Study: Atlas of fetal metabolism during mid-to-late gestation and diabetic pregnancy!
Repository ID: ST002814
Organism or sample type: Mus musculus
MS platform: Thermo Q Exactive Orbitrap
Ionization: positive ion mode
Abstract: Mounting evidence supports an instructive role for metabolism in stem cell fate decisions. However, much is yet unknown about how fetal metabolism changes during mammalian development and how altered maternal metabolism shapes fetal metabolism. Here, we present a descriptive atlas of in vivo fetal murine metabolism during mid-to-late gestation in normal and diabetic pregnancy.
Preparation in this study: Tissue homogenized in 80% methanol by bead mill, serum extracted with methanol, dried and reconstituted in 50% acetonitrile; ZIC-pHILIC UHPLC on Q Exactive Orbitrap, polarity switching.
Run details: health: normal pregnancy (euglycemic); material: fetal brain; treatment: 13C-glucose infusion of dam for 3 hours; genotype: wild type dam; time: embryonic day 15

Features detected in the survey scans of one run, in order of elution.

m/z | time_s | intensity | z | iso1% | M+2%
216.123 | 712 | 7.0e3 | - | - | -
177.054 | 712 | 6.2e3 | - | - | -
201.159 | 712 | 6.1e3 | - | - | -
253.147 | 712 | 5.8e3 | - | - | -
207.134 | 715 | 3.9e4 | - | - | -
256.058 | 715 | 1.7e4 | - | - | -
242.999 | 715 | 1.1e4 | - | - | -
391.960 | 715 | 8.5e3 | - | - | -
118.072 | 715 | 8.4e3 | - | - | -
487.212 | 715 | 6.9e3 | - | - | -
115.076 | 715 | 6.3e3 | - | - | -
244.932 | 715 | 5.9e3 | - | - | -
193.002 | 715 | 5.7e3 | - | - | -
87.056 | 715 | 5.1e3 | - | - | -
144.927 | 719 | 2.7e4 | - | - | -
137.984 | 719 | 2.7e4 | - | - | -
162.929 | 719 | 1.7e4 | - | - | -
203.955 | 719 | 1.4e4 | - | - | -
202.921 | 719 | 1.4e4 | - | - | -
274.175 | 719 | 1.1e4 | - | - | -
400.886 | 719 | 9.4e3 | - | - | -
160.108 | 719 | 8.9e3 | - | - | -
104.067 | 719 | 6.2e3 | - | - | -
184.889 | 719 | 6.0e3 | - | - | -
319.160 | 719 | 5.4e3 | - | - | -
166.975 | 719 | 5.2e3 | - | - | -
118.082 | 719 | 4.6e3 | - | - | -
402.875 | 719 | 4.5e3 | - | - | -
325.160 | 722 | 8.0e4 | 1 | 14 | -
261.120 | 722 | 3.9e4 | - | - | -
122.006 | 722 | 2.9e4 | - | - | -
186.944 | 722 | 1.9e4 | - | - | -
347.141 | 722 | 1.6e4 | - | - | -
274.056 | 722 | 1.1e4 | - | - | -
203.052 | 722 | 1.1e4 | - | - | -
322.909 | 722 | 8.4e3 | - | - | -
202.068 | 722 | 8.4e3 | - | - | -
351.936 | 722 | 7.7e3 | - | - | -
274.993 | 722 | 6.5e3 | - | - | -
290.034 | 722 | 5.8e3 | - | - | -
193.095 | 725 | 5.6e4 | - | - | -
209.069 | 725 | 3.2e4 | - | - | -
120.972 | 725 | 2.5e4 | - | - | -
168.946 | 725 | 2.0e4 | - | - | -
203.150 | 725 | 1.7e4 | - | - | -
297.960 | 725 | 1.0e4 | - | - | -
162.907 | 725 | 9.8e3 | - | - | -
222.920 | 725 | 8.8e3 | - | - | -
396.915 | 725 | 8.7e3 | - | - | -
147.168 | 725 | 5.7e3 | - | - | -
374.902 | 725 | 5.1e3 | - | - | -
275.090 | 729 | 1.3e4 | - | - | -
273.959 | 729 | 8.9e3 | - | - | -
346.981 | 729 | 8.3e3 | - | - | -
219.983 | 729 | 8.1e3 | - | - | -
251.977 | 729 | 5.6e3 | - | - | -
84.080 | 732 | 1.8e4 | - | - | -
405.198 | 732 | 1.0e4 | - | - | -
257.152 | 736 | 3.2e4 | - | - | -
231.069 | 736 | 3.0e4 | - | - | -
289.053 | 736 | 2.9e4 | - | - | -
198.001 | 736 | 9.1e3 | - | - | -
251.054 | 736 | 8.9e3 | - | - | -
200.183 | 736 | 8.8e3 | - | - | -
191.076 | 739 | 2.1e5 | - | - | -
147.064 | 739 | 1.8e5 | - | - | -
315.199 | 739 | 5.1e4 | - | - | -
185.068 | 739 | 4.6e4 | - | - | -
337.181 | 739 | 4.3e4 | - | - | -
251.134 | 739 | 4.2e4 | - | - | -
209.074 | 739 | 4.1e4 | - | - | -
315.187 | 739 | 3.8e4 | - | - | -
210.108 | 739 | 3.0e4 | - | - | -
267.112 | 739 | 3.0e4 | - | - | -
267.071 | 739 | 2.8e4 | - | - | -
226.086 | 739 | 2.4e4 | - | - | -
363.045 | 739 | 2.1e4 | - | - | -
423.182 | 739 | 2.0e4 | - | - | -
413.163 | 739 | 1.5e4 | - | - | -
158.096 | 739 | 1.1e4 | - | - | -
212.086 | 742 | 1.1e5 | - | - | -
512.147 | 742 | 4.6e4 | - | - | -
147.122 | 742 | 3.7e4 | - | - | -
317.218 | 742 | 3.4e4 | - | - | -
340.189 | 742 | 2.4e4 | - | - | -
225.090 | 742 | 1.6e4 | - | - | -
709.646 | 742 | 9.9e3 | - | - | -
468.242 | 742 | 9.8e3 | - | - | -
191.102 | 746 | 1.8e5 | - | - | -
490.164 | 746 | 1.6e5 | 1 | 20 | -
84.081 | 746 | 1.0e5 | - | - | -
129.102 | 746 | 7.0e4 | - | - | -
506.128 | 746 | 3.1e4 | - | - | -
385.244 | 746 | 2.8e4 | - | - | -
710.220 | 746 | 2.1e4 | - | - | -
112.076 | 746 | 2.0e4 | - | - | -
74.024 | 746 | 1.4e4 | - | - | -
139.050 | 746 | 1.2e4 | - | - | -
225.123 | 746 | 1.1e4 | - | - | -
217.179 | 746 | 1.0e4 | - | - | -
183.101 | 746 | 9.9e3 | - | - | -
229.199 | 746 | 9.2e3 | - | - | -
201.123 | 746 | 9.0e3 | - | - | -
256.175 | 746 | 8.8e3 | - | - | -
300.194 | 746 | 8.7e3 | - | - | -
147.160 | 749 | 2.3e5 | 1 | 9 | -
276.071 | 749 | 1.5e5 | 1 | 12 | -
79.022 | 749 | 1.3e5 | - | - | -
212.012 | 749 | 1.2e5 | 1 | 7 | -
286.055 | 749 | 1.1e5 | - | - | -
194.044 | 749 | 1.0e5 | - | - | -
147.117 | 749 | 1.0e5 | - | - | -
147.133 | 749 | 1.0e5 | - | - | -
213.094 | 749 | 8.2e4 | - | - | -
367.134 | 749 | 8.1e4 | 1 | 20 | -
147.104 | 749 | 7.3e4 | - | - | -
533.163 | 749 | 6.4e4 | - | - | -
212.055 | 749 | 5.9e4 | - | - | -
326.089 | 749 | 5.2e4 | - | - | -
679.269 | 749 | 5.2e4 | - | - | -
276.195 | 749 | 5.1e4 | - | - | -
73.902 | 749 | 5.0e4 | - | - | -
204.134 | 749 | 4.6e4 | - | - | -
147.099 | 749 | 4.4e4 | - | - | -
811.227 | 749 | 3.8e4 | 1 | 51 | -
643.144 | 749 | 3.4e4 | - | - | -
80.518 | 749 | 2.8e4 | - | - | -
240.050 | 749 | 2.5e4 | - | - | -
546.158 | 749 | 2.3e4 | - | - | -
129.017 | 749 | 2.3e4 | - | - | -
621.192 | 749 | 2.2e4 | - | - | -
621.442 | 749 | 2.1e4 | - | - | -
935.354 | 749 | 2.0e4 | - | - | -
833.210 | 749 | 2.0e4 | - | - | -
827.198 | 749 | 1.7e4 | - | - | -
344.036 | 749 | 1.6e4 | - | - | -
87.007 | 749 | 1.4e4 | - | - | -
439.210 | 749 | 1.3e4 | - | - | -
173.128 | 749 | 1.3e4 | - | - | -
201.112 | 749 | 1.2e4 | - | - | -
201.159 | 749 | 1.2e4 | - | - | -
170.129 | 749 | 1.1e4 | - | - | -
83.061 | 749 | 1.1e4 | - | - | -
128.107 | 749 | 9.9e3 | - | - | -
264.159 | 749 | 9.4e3 | - | - | -
384.220 | 749 | 9.2e3 | - | - | -
392.286 | 749 | 8.4e3 | - | - | -
314.178 | 749 | 7.8e3 | - | - | -
212.176 | 752 | 1.6e5 | 1 | 7 | -
492.181 | 752 | 1.4e5 | 1 | 19 | -
353.118 | 752 | 9.6e4 | - | - | -
986.195 | 752 | 8.2e4 | 1 | 44 | -
258.060 | 752 | 7.8e4 | - | - | -
681.100 | 752 | 7.3e4 | 1 | 31 | -
212.015 | 752 | 7.3e4 | - | - | -
212.010 | 752 | 6.9e4 | 1 | 13 | -
385.072 | 752 | 5.0e4 | 1 | 28 | -
571.119 | 752 | 4.7e4 | - | - | -
981.241 | 752 | 4.0e4 | - | - | -
212.135 | 752 | 3.1e4 | - | - | -
492.139 | 752 | 3.1e4 | - | - | -
327.093 | 752 | 2.9e4 | - | - | -
876.212 | 752 | 2.7e4 | - | - | -
382.200 | 752 | 2.6e4 | - | - | -
262.050 | 752 | 2.5e4 | - | - | -
321.996 | 752 | 2.3e4 | - | - | -
322.113 | 752 | 2.2e4 | - | - | -
348.071 | 752 | 2.2e4 | - | - | -
73.352 | 752 | 1.8e4 | - | - | -
813.209 | 752 | 1.7e4 | - | - | -
130.126 | 752 | 1.7e4 | - | - | -
207.092 | 752 | 1.5e4 | - | - | -
84.044 | 752 | 1.5e4 | - | - | -
128.071 | 752 | 1.5e4 | - | - | -
217.082 | 752 | 1.4e4 | - | - | -
400.053 | 752 | 1.3e4 | - | - | -
104.099 | 752 | 1.3e4 | - | - | -
432.255 | 752 | 1.3e4 | - | - | -
322.161 | 752 | 1.2e4 | - | - | -
118.120 | 752 | 8.2e3 | - | - | -
188.958 | 752 | 7.1e3 | - | - | -
147.089 | 755 | 6.2e4 | - | - | -
687.109 | 755 | 5.9e4 | 1 | 26 | -
212.115 | 755 | 3.9e4 | - | - | -
401.049 | 755 | 3.5e4 | - | - | -
322.134 | 755 | 3.0e4 | - | - | -
490.150 | 755 | 2.5e4 | 1 | 50 | -
212.120 | 755 | 1.8e4 | - | - | -
244.190 | 755 | 1.6e4 | - | - | -
567.249 | 755 | 1.4e4 | - | - | -
262.143 | 755 | 1.4e4 | - | - | -
582.188 | 755 | 1.3e4 | - | - | -
422.035 | 755 | 1.2e4 | - | - | -
166.049 | 755 | 1.1e4 | - | - | -
246.139 | 755 | 9.8e3 | - | - | -
172.109 | 755 | 7.6e3 | - | - | -
147.064 | 759 | 1.4e5 | - | - | -
147.131 | 759 | 1.2e5 | - | - | -
174.123 | 759 | 6.3e4 | - | - | -
229.154 | 759 | 5.0e4 | - | - | -
